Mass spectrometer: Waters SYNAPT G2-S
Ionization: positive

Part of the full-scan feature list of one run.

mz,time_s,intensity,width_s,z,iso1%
502.2037,635,2.5e3,17,-,-
670.2911,635,1.4e3,21,-,-
432.1157,640,7.8e3,17,-,-
245.1127,640,6.9e3,14,-,-
684.2001,640,6.4e3,80,-,-
686.2016,640,3.3e3,47,-,-
208.1696,640,3.3e3,51,-,-
846.4146,640,1.7e3,30,-,-
832.2364,644,7.0e3,54,1,82
824.4294,644,3.6e3,26,-,-
835.2354,644,2.5e3,33,-,-
824.4471,644,2.4e3,22,-,-
230.1389,649,3.7e3,33,-,-
611.1826,649,2.0e3,72,-,-
116.0708,653,7.5e3,17,-,-
238.1183,653,3.5e3,35,-,-
333.0849,653,2.4e3,26,-,-
368.1457,653,1.6e3,30,-,-
163.0601,656,8.1e3,17,-,-
238.0711,656,7.8e3,17,-,-
310.1756,656,6.8e3,38,-,-
202.0710,656,5.3e3,16,-,-
367.1967,656,4.9e3,17,-,-
240.2320,656,4.5e3,54,-,-
190.0972,656,2.9e3,35,-,-
300.1182,656,2.0e3,30,-,-
102.0919,661,7.7e3,16,-,-
300.2021,661,1.9e3,33,-,-
300.9418,670,5.0e3,21,-,-
790.8838,674,6.8e3,16,-,-
756.8071,679,7.9e3,16,-,-
798.8167,679,6.4e3,16,-,-
774.3430,679,4.3e3,30,-,-
838.8090,679,3.7e3,16,-,-
332.8938,682,3.4e3,21,-,-
340.1592,682,3.4e3,17,-,-
543.1310,691,4.1e3,47,-,-
120.9665,695,6.7e3,39,-,-
687.1958,695,3.6e3,17,-,-
836.9133,695,3.1e3,44,-,-
